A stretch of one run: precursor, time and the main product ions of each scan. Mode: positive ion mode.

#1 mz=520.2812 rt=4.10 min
125.0609 ... 178
173.1206 ... 188
177.1017 ... 194
199.1344 ... 361
205.1199 ... 225
207.0586 ... 188
223.0548 ... 335
275.0786 ... 199
296.0423 ... 188
313.1921 ... 178
349.3053 ... 173
379.1951 ... 173
411.2842 ... 188
418.2205 ... 178
448.2159 ... 188
471.1774 ... 178
480.7274 ... 162
503.3047 ... 188
517.2698 ... 921
517.3209 ... 303
518.3342 ... 178
520.2860 ... 999

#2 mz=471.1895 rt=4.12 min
95.0863 ... 73
109.0632 ... 71
121.0637 ... 153
143.1097 ... 71
176.0596 ... 71
209.0522 ... 93
219.1455 ... 66
227.0565 ... 272
245.0712 ... 312
245.1411 ... 100
246.0416 ... 84
247.0748 ... 137
263.0814 ... 239
301.0986 ... 292
302.0955 ... 109
319.1053 ... 153
325.1689 ... 73
415.1487 ... 66
455.2191 ... 66
468.2483 ... 93
469.2395 ... 379
471.1927 ... 999

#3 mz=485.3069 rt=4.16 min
81.0679 ... 42
99.0427 ... 43
111.1189 ... 47
145.0016 ... 38
145.1039 ... 43
199.0762 ... 35
249.1926 ... 40
253.1611 ... 35
271.0974 ... 35
285.1008 ... 37
292.1399 ... 35
301.1634 ... 56
327.1482 ... 35
383.1761 ... 35
409.1393 ... 39
433.2521 ... 47
451.2292 ... 44
454.1957 ... 48
467.2281 ... 38
482.7585 ... 42
483.2441 ... 167
485.3067 ... 999

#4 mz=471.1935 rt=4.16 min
89.0604 ... 38
115.0580 ... 43
121.1023 ... 37
123.0449 ... 41
131.0833 ... 44
139.0765 ... 51
143.1077 ... 51
171.0327 ... 47
215.0331 ... 39
227.0588 ... 122
227.1347 ... 56
245.0352 ... 44
245.0687 ... 396
245.1414 ... 51
263.0805 ... 302
301.0981 ... 181
302.0992 ... 69
455.2273 ... 57
468.2616 ... 60
469.2082 ... 43
469.2499 ... 78
471.1905 ... 999

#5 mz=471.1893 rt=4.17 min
123.0450 ... 21
133.0868 ... 31
139.1080 ... 23
153.0286 ... 23
213.1095 ... 52
227.0538 ... 66
227.1281 ... 53
228.0622 ... 29
245.0682 ... 149
245.1400 ... 34
246.0753 ... 33
259.0872 ... 37
263.0825 ... 82
283.0880 ... 51
301.0955 ... 216
302.0950 ... 51
319.1094 ... 77
384.1186 ... 25
438.2622 ... 31
455.2324 ... 32
469.2459 ... 40
471.1909 ... 999

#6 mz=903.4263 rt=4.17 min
209.0498 ... 27
227.0573 ... 86
227.1242 ... 14
245.0678 ... 121
263.0776 ... 103
264.0844 ... 39
281.0909 ... 15
283.0836 ... 27
301.0969 ... 88
302.1029 ... 31
317.0833 ... 11
319.1067 ... 47
415.1683 ... 14
449.2336 ... 14
471.1905 ... 999
472.1925 ... 204
473.1960 ... 35
475.1940 ... 15
477.2169 ... 32
585.7451 ... 10
903.4373 ... 78

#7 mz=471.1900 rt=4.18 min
89.0568 ... 28
109.0636 ... 20
125.0948 ... 68
208.0764 ... 20
227.0568 ... 62
227.1248 ... 58
228.0634 ... 30
231.1190 ... 44
245.0684 ... 161
246.0739 ... 23
263.0783 ... 218
264.0835 ... 28
301.0974 ... 118
319.1029 ... 78
320.1062 ... 20
395.1853 ... 20
435.2438 ... 26
454.2371 ... 24
455.2313 ... 53
468.2338 ... 44
469.2426 ... 79
471.1901 ... 999

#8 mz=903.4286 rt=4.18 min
227.0591 ... 48
245.0684 ... 99
263.0788 ... 57
283.0813 ... 22
301.0963 ... 109
302.0984 ... 18
303.0989 ... 12
319.1088 ... 45
415.1609 ... 11
449.2572 ... 12
455.2183 ... 35
456.2346 ... 11
471.1889 ... 999
471.2715 ... 11
472.1949 ... 242
473.1963 ... 26
474.1951 ... 17
475.1893 ... 11
477.2034 ... 28
505.2549 ... 13
527.1630 ... 12
903.4278 ... 83

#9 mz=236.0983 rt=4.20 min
79.0550 ... 45
81.0715 ... 46
83.0861 ... 102
125.0949 ... 174
126.0948 ... 32
137.0859 ... 32
153.0199 ... 32
155.0552 ... 61
171.0318 ... 46
183.0333 ... 50
189.0474 ... 39
189.1107 ... 66
207.0636 ... 37
209.0504 ... 37
223.0948 ... 80
224.0813 ... 42
226.1125 ... 37
227.0573 ... 283
227.1305 ... 51
228.0604 ... 34
232.0595 ... 35
236.0972 ... 999

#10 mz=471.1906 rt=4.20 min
81.0685 ... 36
123.0779 ... 33
163.0166 ... 35
189.0410 ... 107
189.1120 ... 55
213.1109 ... 50
227.0597 ... 198
227.1258 ... 46
229.0637 ... 36
245.0698 ... 354
245.1412 ... 87
246.0720 ... 48
263.0781 ... 130
264.0862 ... 58
301.0941 ... 135
302.0968 ... 44
319.1109 ... 103
422.1821 ... 34
425.2467 ... 33
453.1729 ... 50
463.7432 ... 33
471.1920 ... 999

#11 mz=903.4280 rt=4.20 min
209.0475 ... 19
227.0552 ... 57
241.0742 ... 18
245.0698 ... 71
245.1513 ... 25
263.0769 ... 131
283.0816 ... 31
301.0977 ... 102
319.1025 ... 86
415.1628 ... 19
455.2254 ... 28
456.2269 ... 20
467.2614 ... 22
469.2290 ... 21
471.1906 ... 999
472.1982 ... 222
473.2044 ... 38
475.2629 ... 21
517.3105 ... 19
900.4854 ... 20
901.5529 ... 20
903.4185 ... 82

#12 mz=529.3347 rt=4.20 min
123.0780 ... 28
127.1128 ... 36
146.0948 ... 33
151.0777 ... 44
209.1557 ... 36
221.0693 ... 31
234.1481 ... 32
245.0693 ... 55
245.1359 ... 48
301.0894 ... 43
339.1126 ... 29
363.1620 ... 28
471.1912 ... 118
472.6617 ... 36
509.2366 ... 34
513.2283 ... 29
520.2671 ... 29
526.3831 ... 31
527.2037 ... 59
527.2507 ... 64
527.3196 ... 80
529.3342 ... 999

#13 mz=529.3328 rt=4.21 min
125.0595 ... 55
125.0988 ... 39
149.1318 ... 34
176.0254 ... 31
189.1217 ... 30
245.0628 ... 43
273.0951 ... 31
283.0983 ... 48
283.1494 ... 34
301.0997 ... 38
408.1832 ... 33
455.2084 ... 32
471.1845 ... 53
475.3388 ... 38
497.2593 ... 31
509.2402 ... 31
515.8725 ... 34
526.3090 ... 56
527.2120 ... 43
527.2656 ... 43
527.3502 ... 33
529.3372 ... 999

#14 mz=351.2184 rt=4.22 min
78.9388 ... 248
85.0642 ... 191
113.0915 ... 163
123.0430 ... 170
125.0589 ... 142
149.1832 ... 227
154.0993 ... 149
183.0881 ... 142
194.0800 ... 163
195.1191 ... 156
221.0861 ... 220
227.1638 ... 149
237.1146 ... 298
263.0948 ... 248
266.1085 ... 198
269.9384 ... 170
279.0130 ... 191
297.9856 ... 227
321.1387 ... 241
327.9532 ... 198
348.9993 ... 390
349.2007 ... 999

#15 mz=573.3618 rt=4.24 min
81.0650 ... 35
123.0843 ... 33
218.1410 ... 30
227.1475 ... 32
245.1406 ... 39
250.1682 ... 33
301.0871 ... 29
309.1112 ... 30
343.2172 ... 29
356.1877 ... 29
413.7269 ... 31
416.2603 ... 30
427.6675 ... 32
499.1017 ... 49
545.7496 ... 34
553.3428 ... 31
558.6313 ... 38
570.8223 ... 30
571.2685 ... 55
571.3105 ... 50
571.3472 ... 78
573.3615 ... 999

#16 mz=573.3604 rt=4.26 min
121.0675 ... 30
125.1004 ... 33
127.1076 ... 38
133.0829 ... 33
199.1255 ... 32
236.1641 ... 34
249.1458 ... 60
353.1490 ... 38
365.1861 ... 29
369.2160 ... 37
404.1074 ... 34
476.7780 ... 35
501.3083 ... 34
521.3032 ... 31
541.3003 ... 40
545.1592 ... 33
569.3258 ... 31
570.3207 ... 36
570.7956 ... 30
571.2497 ... 41
571.3082 ... 41
573.3633 ... 999

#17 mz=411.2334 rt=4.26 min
85.0266 ... 80
95.0475 ... 75
107.0845 ... 59
141.0908 ... 64
153.0890 ... 94
167.1089 ... 137
213.1392 ... 62
229.0472 ... 80
258.1682 ... 71
272.9575 ... 64
287.1232 ... 66
295.2204 ... 66
311.1512 ... 62
314.0875 ... 87
318.2235 ... 82
320.1978 ... 59
326.1852 ... 59
385.1808 ... 103
387.1822 ... 66
409.2163 ... 194
409.2539 ... 297
411.2358 ... 999

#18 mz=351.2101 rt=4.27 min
123.0955 ... 53
135.0930 ... 43
136.1151 ... 57
171.0612 ... 43
185.0024 ... 43
185.0359 ... 47
195.0654 ... 53
227.1007 ... 43
233.1534 ... 42
255.0536 ... 47
257.0551 ... 59
294.9413 ... 43
306.1671 ... 49
320.1512 ... 51
325.9617 ... 42
328.7445 ... 42
332.2185 ... 43
333.1646 ... 42
335.1999 ... 59
349.1549 ... 70
349.1968 ... 219
351.2143 ... 999

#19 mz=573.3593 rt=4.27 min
83.0803 ... 84
105.0678 ... 39
124.0776 ... 42
137.0544 ... 43
151.0705 ... 51
171.1080 ... 44
181.0281 ... 48
205.1245 ... 44
227.1292 ... 57
245.1370 ... 65
307.1475 ... 42
393.2135 ... 49
437.1923 ... 47
550.6819 ... 45
553.2942 ... 49
563.2233 ... 40
568.2874 ... 69
570.3181 ... 73
571.2083 ... 45
571.2931 ... 152
571.3458 ... 70
573.3611 ... 999

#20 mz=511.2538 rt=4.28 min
125.0969 ... 110
153.0548 ... 58
167.1082 ... 66
188.1354 ... 85
189.1101 ... 58
196.0677 ... 69
199.1303 ... 58
209.0314 ... 69
214.1504 ... 83
232.1483 ... 62
303.1966 ... 79
321.1575 ... 64
353.2125 ... 64
380.0562 ... 69
413.2136 ... 75
449.1382 ... 73
477.3145 ... 77
508.2816 ... 110
508.7861 ... 123
509.2696 ... 274
509.3039 ... 179
511.2511 ... 999

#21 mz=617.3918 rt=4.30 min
229.9268 ... 149
243.9378 ... 256
245.9336 ... 314
246.9201 ... 266
247.9307 ... 227
267.9438 ... 170
274.9284 ... 228
287.9433 ... 181
289.9411 ... 196
309.9520 ... 166
331.9515 ... 400
351.9608 ... 320
373.9608 ... 169
393.9705 ... 277
411.9825 ... 159
413.9731 ... 266
455.9843 ... 260
475.9923 ... 295
477.9858 ... 365
540.0068 ... 999
558.0126 ... 302
617.3839 ... 913

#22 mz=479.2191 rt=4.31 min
85.0647 ... 171
125.0941 ... 161
128.0866 ... 125
161.0600 ... 112
191.1053 ... 99
193.1217 ... 99
235.1650 ... 115
237.0988 ... 115
249.1149 ... 233
253.0581 ... 128
293.2074 ... 99
312.1299 ... 138
351.2143 ... 105
359.0864 ... 102
396.1946 ... 115
460.2722 ... 112
461.2885 ... 115
476.2202 ... 135
477.2462 ... 273
477.2850 ... 575
477.3377 ... 145
479.2256 ... 999

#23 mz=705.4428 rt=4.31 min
91.0546 ... 69
97.0657 ... 67
175.0972 ... 79
255.1050 ... 69
291.1686 ... 72
307.1543 ... 67
341.0561 ... 79
363.2191 ... 92
378.2602 ... 79
389.1974 ... 74
406.1884 ... 79
459.1457 ... 67
486.7801 ... 88
490.1877 ... 88
506.2222 ... 83
569.2361 ... 69
667.3049 ... 69
689.8017 ... 69
702.2766 ... 104
703.3303 ... 72
703.3829 ... 162
705.4362 ... 999

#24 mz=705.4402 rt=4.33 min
184.0739 ... 54
285.1736 ... 39
340.0696 ... 41
352.1660 ... 42
379.2162 ... 40
391.2169 ... 45
399.2090 ... 39
447.2401 ... 39
489.7902 ... 40
493.1213 ... 45
505.1447 ... 41
517.3030 ... 40
529.6719 ... 54
573.1691 ... 39
583.2712 ... 41
617.7031 ... 39
644.0234 ... 46
689.4409 ... 42
702.3689 ... 51
703.3386 ... 91
703.4337 ... 95
705.4383 ... 999

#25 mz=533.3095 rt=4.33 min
155.0118 ... 80
165.0922 ... 163
172.1074 ... 71
183.0678 ... 65
207.1367 ... 71
235.1174 ... 92
265.1443 ... 77
321.1169 ... 77
335.1857 ... 92
340.9938 ... 65
347.1786 ... 121
371.6939 ... 82
374.1090 ... 71
419.2393 ... 103
480.7841 ... 69
513.2782 ... 71
514.0570 ... 71
525.2913 ... 77
530.3193 ... 103
531.2892 ... 540
531.3472 ... 84
533.3066 ... 999

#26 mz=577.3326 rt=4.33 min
125.0916 ... 93
203.1053 ... 98
223.1297 ... 83
245.1431 ... 114
248.1357 ... 91
257.1872 ... 78
307.1517 ... 83
325.2215 ... 103
343.1066 ... 86
365.2493 ... 121
417.1384 ... 81
455.2077 ... 81
461.2516 ... 96
463.2734 ... 83
476.7370 ... 78
508.3014 ... 88
524.7245 ... 81
561.3319 ... 83
574.3187 ... 144
574.8140 ... 124
575.3237 ... 472
577.3264 ... 999

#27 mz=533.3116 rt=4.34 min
176.1123 ... 95
207.1407 ... 90
227.1286 ... 85
265.1324 ... 135
295.1196 ... 85
334.1756 ... 87
335.1922 ... 130
336.1668 ... 111
342.3087 ... 85
361.2039 ... 111
377.1909 ... 100
415.2355 ... 122
417.2163 ... 164
419.1715 ... 85
451.2345 ... 127
477.2634 ... 108
495.1910 ... 116
517.2977 ... 108
530.2891 ... 106
531.2587 ... 270
531.2866 ... 328
533.3065 ... 999

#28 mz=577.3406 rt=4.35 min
93.0680 ... 85
161.0988 ... 58
177.1198 ... 75
201.1277 ... 60
204.9902 ... 65
215.1313 ... 61
228.1547 ... 60
293.1225 ... 72
327.1687 ... 106
333.1648 ... 63
344.0681 ... 58
367.1789 ... 61
475.2690 ... 70
505.2766 ... 63
524.3113 ... 60
543.3499 ... 61
566.8563 ... 58
574.3284 ... 319
574.8238 ... 121
575.3144 ... 365
575.3836 ... 85
577.3343 ... 999

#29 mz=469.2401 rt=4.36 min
181.1270 ... 54
239.1227 ... 45
261.1464 ... 45
281.1386 ... 93
283.0883 ... 49
285.1891 ... 54
285.2257 ... 46
310.1432 ... 51
337.2403 ... 46
345.6562 ... 46
347.1669 ... 53
351.1630 ... 54
354.2100 ... 45
415.3362 ... 46
449.2741 ... 79
460.7585 ... 46
466.2451 ... 110
466.3391 ... 48
467.1645 ... 70
467.2165 ... 165
467.2569 ... 241
469.2407 ... 999

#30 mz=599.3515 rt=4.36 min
133.0861 ... 88
137.0906 ... 80
167.0650 ... 80
189.0535 ... 130
199.1321 ... 128
209.1511 ... 82
212.0861 ... 85
219.0529 ... 88
235.1637 ... 96
245.1409 ... 88
249.1283 ... 96
260.0895 ... 154
267.1248 ... 90
307.1882 ... 122
388.1618 ... 122
395.1663 ... 85
588.8134 ... 120
596.3422 ... 353
596.8029 ... 104
597.2889 ... 372
597.3433 ... 409
599.3495 ... 999

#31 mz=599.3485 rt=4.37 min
111.0451 ... 58
115.0373 ... 58
135.1199 ... 73
190.0463 ... 63
239.1614 ... 69
241.0766 ... 61
329.1588 ... 69
346.1693 ... 61
353.1765 ... 86
365.8612 ... 80
389.2456 ... 95
397.2099 ... 60
411.1676 ... 73
453.1621 ... 65
521.2787 ... 71
534.8239 ... 60
596.3445 ... 229
596.8600 ... 104
597.2924 ... 156
597.3230 ... 180
597.3783 ... 91
599.3489 ... 999

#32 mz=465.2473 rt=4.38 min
112.0778 ... 78
123.0391 ... 92
133.1074 ... 153
135.0739 ... 81
199.1321 ... 124
219.1503 ... 84
224.1431 ... 81
249.1088 ... 165
250.1193 ... 130
253.0869 ... 101
267.1631 ... 78
298.0660 ... 92
303.0302 ... 110
305.1147 ... 75
326.1164 ... 81
380.1818 ... 84
409.2075 ... 130
438.2904 ... 81
445.2923 ... 179
451.2623 ... 75
463.2684 ... 436
465.2458 ... 999

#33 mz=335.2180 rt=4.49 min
83.0745 ... 77
105.0731 ... 80
119.0232 ... 67
124.9870 ... 71
215.0970 ... 52
215.1775 ... 54
229.1089 ... 67
239.0935 ... 59
240.1160 ... 65
247.1098 ... 61
253.0571 ... 73
288.1387 ... 80
291.1274 ... 54
295.2026 ... 57
301.1807 ... 57
306.1454 ... 65
317.2150 ... 88
318.6567 ... 65
326.1589 ... 73
333.1695 ... 121
333.2053 ... 239
335.2156 ... 999

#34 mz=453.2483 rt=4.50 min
125.0935 ... 121
145.0491 ... 54
163.1200 ... 94
181.1228 ... 54
227.1340 ... 85
238.0765 ... 55
241.0708 ... 79
267.1665 ... 72
289.2135 ... 79
335.1365 ... 55
339.1444 ... 90
348.1841 ... 57
351.2058 ... 67
369.6574 ... 60
375.6821 ... 75
433.2675 ... 77
435.2607 ... 70
437.3351 ... 67
443.7304 ... 54
450.2424 ... 59
451.2639 ... 525
453.2466 ... 999

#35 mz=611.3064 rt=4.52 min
167.0894 ... 172
205.1123 ... 175
246.0727 ... 112
263.0851 ... 116
267.1956 ... 112
319.6724 ... 119
337.1513 ... 112
371.1689 ... 129
373.1599 ... 126
373.4567 ... 146
423.2387 ... 109
438.2122 ... 155
455.2231 ... 162
556.3316 ... 122
590.3084 ... 112
608.3364 ... 195
608.3760 ... 129
608.4274 ... 155
609.2812 ... 225
609.3300 ... 308
609.4114 ... 139
611.2974 ... 999

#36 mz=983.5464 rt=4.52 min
116.0534 ... 71
177.1094 ... 108
200.0244 ... 71
224.9355 ... 71
231.0552 ... 91
231.0983 ... 74
305.0215 ... 81
325.1243 ... 84
331.1786 ... 69
439.2265 ... 123
460.7457 ... 69
483.2398 ... 71
529.3500 ... 118
560.8531 ... 79
561.2571 ... 66
674.2648 ... 89
724.9694 ... 69
855.3555 ... 69
979.5331 ... 111
979.5792 ... 79
981.5875 ... 140
983.5439 ... 999

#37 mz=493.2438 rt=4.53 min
121.1042 ... 43
163.1110 ... 96
227.1679 ... 43
237.1063 ... 39
244.1754 ... 60
245.1394 ... 46
249.1077 ... 105
262.1411 ... 46
271.1956 ... 53
289.1616 ... 39
331.1941 ... 53
358.1003 ... 42
399.6620 ... 44
455.2638 ... 42
459.2623 ... 61
460.2388 ... 49
473.2839 ... 43
490.2769 ... 68
491.2538 ... 140
491.2942 ... 193
491.3465 ... 57
493.2426 ... 999

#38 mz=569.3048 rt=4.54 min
125.0983 ... 80
155.1084 ... 110
189.1116 ... 101
194.1755 ... 78
215.1231 ... 137
227.1272 ... 101
241.1047 ... 108
298.1632 ... 82
307.1260 ... 103
415.2339 ... 152
477.2314 ... 82
549.2590 ... 91
549.3032 ... 80
551.3195 ... 106
553.3416 ... 171
558.2926 ... 101
566.2863 ... 232
566.3703 ... 245
566.7984 ... 118
567.3135 ... 553
567.3912 ... 95
569.3038 ... 999

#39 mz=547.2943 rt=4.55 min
97.0682 ... 86
146.0708 ... 68
165.0846 ... 80
215.1207 ... 113
243.1281 ... 74
245.0675 ... 104
258.1132 ... 70
276.0848 ... 78
323.1798 ... 123
335.1818 ... 80
378.0733 ... 80
385.2570 ... 92
446.2769 ... 84
449.1848 ... 82
456.6713 ... 76
497.1455 ... 70
527.2822 ... 74
544.2839 ... 225
545.2505 ... 76
545.2972 ... 92
545.3533 ... 149
547.2888 ... 999

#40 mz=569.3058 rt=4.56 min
95.0869 ... 75
107.0844 ... 108
125.0594 ... 79
147.1186 ... 77
193.1570 ... 81
199.1315 ... 94
215.1234 ... 263
227.1240 ... 119
245.1279 ... 94
273.1673 ... 79
303.1753 ... 138
340.1493 ... 81
343.1749 ... 144
361.1598 ... 71
367.6777 ... 85
535.3286 ... 77
537.3432 ... 98
566.2991 ... 286
566.3610 ... 186
566.7955 ... 92
567.3052 ... 388
569.3058 ... 999

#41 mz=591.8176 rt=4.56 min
89.0571 ... 114
125.0948 ... 144
133.0837 ... 126
139.0730 ... 123
175.0948 ... 129
189.1017 ... 129
215.1275 ... 480
227.1309 ... 153
239.0799 ... 108
241.1449 ... 216
283.1349 ... 120
345.1923 ... 117
373.2448 ... 117
444.0003 ... 117
511.2692 ... 111
572.3154 ... 162
573.3299 ... 156
575.3809 ... 120
588.8160 ... 465
589.3339 ... 267
590.3055 ... 129
591.8187 ... 999

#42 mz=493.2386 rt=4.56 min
125.0852 ... 36
163.1137 ... 55
195.1306 ... 31
197.1218 ... 31
221.1483 ... 32
259.1117 ... 37
267.1186 ... 34
275.1946 ... 32
301.1783 ... 35
314.1537 ... 48
339.1323 ... 33
340.2271 ... 33
370.1762 ... 32
395.3081 ... 32
409.7045 ... 37
421.2372 ... 37
455.2954 ... 49
489.2657 ... 32
490.3017 ... 36
491.2612 ... 70
491.2919 ... 69
493.2410 ... 999

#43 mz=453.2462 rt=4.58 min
81.0282 ... 55
96.0872 ... 39
135.1183 ... 66
137.0574 ... 46
195.0690 ... 42
211.0948 ... 43
227.1256 ... 63
249.0788 ... 48
264.0527 ... 48
267.1609 ... 42
277.1469 ... 50
279.1530 ... 46
355.1629 ... 45
389.1464 ... 40
391.1170 ... 42
415.0664 ... 42
431.2259 ... 48
433.2488 ... 40
445.2026 ... 45
450.3437 ... 49
451.2622 ... 190
453.2441 ... 999

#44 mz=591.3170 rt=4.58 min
97.1000 ... 99
133.0864 ... 112
153.0534 ... 84
153.0886 ... 71
213.1145 ... 78
215.1245 ... 366
216.1297 ... 81
231.1227 ... 68
245.1344 ... 75
324.1714 ... 91
335.1797 ... 110
355.1570 ... 104
417.2404 ... 71
419.2457 ... 71
479.2819 ... 68
553.3346 ... 117
571.3139 ... 75
588.3003 ... 177
588.8121 ... 81
589.3264 ... 205
589.3745 ... 104
591.3169 ... 999

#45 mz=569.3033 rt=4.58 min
89.0596 ... 112
169.1213 ... 95
182.1204 ... 114
215.1251 ... 456
217.1322 ... 121
222.0785 ... 87
234.0917 ... 99
245.1295 ... 129
249.0397 ... 92
303.1904 ... 126
316.6876 ... 116
335.2160 ... 85
343.6925 ... 90
367.2248 ... 112
368.2049 ... 87
497.3241 ... 95
509.3380 ... 85
566.3081 ... 126
566.3773 ... 133
567.3140 ... 388
567.3784 ... 247
569.3051 ... 999

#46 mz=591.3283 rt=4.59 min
161.0948 ... 396
189.1153 ... 555
215.1239 ... 999
227.1295 ... 484
265.1394 ... 270
274.1435 ... 262
304.1760 ... 270
325.1362 ... 309
347.1984 ... 301
371.2407 ... 285
373.2257 ... 365
391.2307 ... 285
400.2018 ... 270
513.2514 ... 293
515.3272 ... 293
529.3003 ... 404
573.3337 ... 317
588.3104 ... 444
588.8197 ... 293
589.3101 ... 563
589.3493 ... 967
589.8115 ... 349

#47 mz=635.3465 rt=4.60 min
89.0571 ... 72
116.1114 ... 47
121.0704 ... 45
125.0942 ... 48
133.0876 ... 85
163.1170 ... 42
215.1256 ... 212
319.1169 ... 49
333.2099 ... 45
353.1924 ... 44
387.2378 ... 47
388.2530 ... 53
409.2007 ... 43
454.0812 ... 42
615.3266 ... 43
617.3348 ... 69
617.3689 ... 80
632.3338 ... 105
633.3188 ... 55
633.3660 ... 189
633.8462 ... 71
635.3415 ... 999

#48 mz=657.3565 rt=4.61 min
89.0574 ... 44
133.0855 ... 67
215.1275 ... 365
227.0570 ... 66
227.1276 ... 130
295.1759 ... 44
301.0975 ... 49
397.2162 ... 53
398.2337 ... 65
453.1760 ... 53
466.2554 ... 69
479.2944 ... 53
484.2491 ... 60
488.2652 ... 56
637.9243 ... 48
654.3379 ... 48
654.8785 ... 136
655.2246 ... 45
655.2865 ... 48
655.3351 ... 90
655.3629 ... 128
657.3587 ... 999

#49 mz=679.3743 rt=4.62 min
121.0748 ... 108
138.1223 ... 72
215.1264 ... 314
231.1410 ... 70
247.1320 ... 66
276.1038 ... 70
290.2151 ... 68
316.1613 ... 68
381.1602 ... 87
392.7126 ... 68
402.2352 ... 108
473.2426 ... 76
514.2178 ... 68
547.3273 ... 68
563.0984 ... 74
607.3749 ... 70
659.3947 ... 83
669.3858 ... 85
676.3485 ... 144
676.8538 ... 98
677.4052 ... 378
679.3670 ... 999

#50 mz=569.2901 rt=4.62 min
93.0919 ... 48
155.1117 ... 42
189.1113 ... 92
212.0982 ... 57
215.0502 ... 46
236.0904 ... 73
239.1685 ... 42
253.0128 ... 42
325.1644 ... 50
345.1984 ... 46
367.2477 ... 45
371.1700 ... 50
380.2459 ... 42
381.2097 ... 51
443.2649 ... 55
509.2769 ... 59
537.3458 ... 52
549.3439 ... 45
566.3848 ... 135
567.3167 ... 95
567.3599 ... 67
569.2918 ... 999

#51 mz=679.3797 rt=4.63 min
89.0583 ... 94
159.1218 ... 97
163.0782 ... 97
189.1143 ... 166
215.1260 ... 536
321.1930 ... 100
347.2143 ... 119
368.2105 ... 114
421.1591 ... 105
447.2983 ... 119
449.2780 ... 114
453.2569 ... 105
466.8988 ... 97
661.3520 ... 100
661.4097 ... 117
676.3613 ... 547
676.4464 ... 111
676.8856 ... 191
677.3134 ... 397
677.3928 ... 430
677.8619 ... 128
679.3696 ... 999

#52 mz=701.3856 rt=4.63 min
133.0860 ... 256
139.0657 ... 256
149.0947 ... 239
167.1047 ... 548
215.1271 ... 928
217.0697 ... 363
229.0547 ... 256
274.1407 ... 274
279.1580 ... 265
329.0355 ... 265
337.1723 ... 265
347.2002 ... 256
383.1791 ... 495
383.2897 ... 265
403.6914 ... 309
515.2500 ... 380
522.3253 ... 274
640.9725 ... 300
652.7924 ... 265
653.8342 ... 265
698.3414 ... 292
699.3751 ... 999

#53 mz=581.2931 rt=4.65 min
95.0863 ... 92
111.0771 ... 87
123.0404 ... 122
130.0799 ... 87
139.0751 ... 95
143.1052 ... 87
172.0817 ... 92
177.0953 ... 114
201.1591 ... 87
230.1261 ... 103
235.1010 ... 114
260.1668 ... 97
318.1937 ... 103
335.2135 ... 100
379.1463 ... 95
398.1974 ... 103
444.3185 ... 89
577.9835 ... 92
578.3032 ... 122
578.3427 ... 225
579.3508 ... 999
581.2945 ... 585

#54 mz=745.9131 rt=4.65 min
97.0991 ... 283
121.0721 ... 291
215.1254 ... 824
247.0823 ... 358
302.1559 ... 333
365.1770 ... 300
373.6855 ... 308
385.1681 ... 366
392.2051 ... 341
407.0206 ... 275
419.0767 ... 291
433.2278 ... 599
436.2792 ... 308
447.2131 ... 391
523.8116 ... 325
565.2719 ... 291
594.3149 ... 350
604.2319 ... 300
676.3441 ... 425
743.3860 ... 766
743.4942 ... 283
745.9170 ... 999

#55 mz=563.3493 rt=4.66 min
143.0921 ... 85
155.0670 ... 73
167.1052 ... 126
215.1247 ... 151
225.1155 ... 82
255.1551 ... 75
336.1834 ... 73
375.1826 ... 75
375.2228 ... 78
407.2003 ... 105
415.2225 ... 91
442.9305 ... 110
447.2412 ... 80
524.0773 ... 89
534.1210 ... 73
545.2659 ... 73
552.1867 ... 75
560.3159 ... 75
560.8053 ... 78
561.2786 ... 192
561.3407 ... 549
563.3533 ... 999

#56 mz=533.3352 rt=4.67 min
127.0688 ... 226
184.0749 ... 306
189.1093 ... 431
202.0339 ... 222
203.1377 ... 173
217.1412 ... 200
281.1453 ... 173
316.2058 ... 200
335.1781 ... 222
345.2299 ... 297
356.2141 ... 191
373.1850 ... 191
373.2265 ... 671
374.2309 ... 262
387.2337 ... 475
399.1008 ... 173
497.3263 ... 258
515.3195 ... 999
517.3093 ... 204
518.3206 ... 528
519.3342 ... 200
531.2937 ... 764

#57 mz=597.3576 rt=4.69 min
121.0994 ... 95
147.1059 ... 104
157.0619 ... 123
157.0797 ... 101
183.1052 ... 92
207.0964 ... 110
277.2107 ... 144
316.6729 ... 92
352.2193 ... 129
355.2197 ... 110
379.2160 ... 89
401.2194 ... 110
423.1973 ... 153
469.2831 ... 92
541.1483 ... 101
580.3726 ... 92
593.2949 ... 126
594.2524 ... 116
594.3376 ... 227
595.3046 ... 426
595.3749 ... 153
597.3600 ... 999

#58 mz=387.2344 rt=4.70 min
172.0843 ... 57
175.1133 ... 121
199.0283 ... 76
199.0475 ... 78
199.0943 ... 83
207.0722 ... 55
227.1346 ... 64
235.0899 ... 86
257.0343 ... 59
259.0545 ... 67
263.0798 ... 95
272.1537 ... 55
273.1560 ... 67
336.9841 ... 59
338.9463 ... 64
340.1630 ... 76
347.0708 ... 83
347.1745 ... 59
381.6959 ... 62
385.1963 ... 124
385.2625 ... 112
387.2340 ... 999

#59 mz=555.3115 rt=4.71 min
139.0747 ... 82
193.1774 ... 92
227.1332 ... 117
245.1337 ... 99
277.2188 ... 97
292.6844 ... 84
293.2106 ... 159
295.1791 ... 79
307.1522 ... 84
339.2543 ... 119
351.2427 ... 79
367.2049 ... 107
395.1999 ... 198
413.2231 ... 92
536.3111 ... 87
539.9573 ... 89
548.2621 ... 97
552.3068 ... 144
553.2519 ... 87
553.3215 ... 417
553.7980 ... 146
555.3062 ... 999

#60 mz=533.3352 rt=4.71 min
104.1031 ... 704
137.0885 ... 314
139.1054 ... 400
155.1100 ... 304
161.0616 ... 314
249.1439 ... 447
320.1422 ... 371
331.2235 ... 342
333.1844 ... 324
345.2234 ... 628
359.2495 ... 352
367.2492 ... 447
371.2163 ... 352
373.2149 ... 695
387.2374 ... 447
515.3091 ... 837
517.3188 ... 390
517.3629 ... 304
518.3294 ... 656
531.2355 ... 457
531.2975 ... 999
531.3665 ... 352

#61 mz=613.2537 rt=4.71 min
107.0838 ... 191
137.1001 ... 172
149.1028 ... 146
153.0899 ... 127
199.0258 ... 127
199.1023 ... 127
227.1236 ... 135
231.0527 ... 153
247.0856 ... 131
342.1386 ... 172
415.2321 ... 146
425.1582 ... 247
439.1645 ... 266
453.2403 ... 232
457.1767 ... 292
581.3145 ... 187
586.2728 ... 135
593.3234 ... 258
610.2805 ... 172
610.3348 ... 329
611.3419 ... 999
613.2522 ... 887

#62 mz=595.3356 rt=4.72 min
189.1087 ... 122
195.1061 ... 154
209.1640 ... 108
215.1295 ... 157
217.1427 ... 136
227.1266 ... 140
242.1159 ... 112
257.0569 ... 150
291.1980 ... 126
304.1796 ... 108
318.2789 ... 143
321.1458 ... 119
323.1855 ... 140
351.2177 ... 150
391.2200 ... 171
401.7181 ... 108
409.1897 ... 332
410.1883 ... 147
437.2123 ... 196
480.0469 ... 119
535.8106 ... 112
593.3312 ... 999

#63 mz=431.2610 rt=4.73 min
111.0428 ... 65
134.1085 ... 73
135.0829 ... 52
153.0928 ... 48
163.1219 ... 131
165.0968 ... 58
220.1411 ... 50
242.9258 ... 108
248.0939 ... 56
289.1478 ... 188
290.1323 ... 58
292.1592 ... 71
297.1326 ... 52
297.1735 ... 63
298.3238 ... 50
313.1653 ... 56
329.1038 ... 63
331.1776 ... 90
333.2425 ... 67
403.2559 ... 56
429.2312 ... 173
431.2593 ... 999
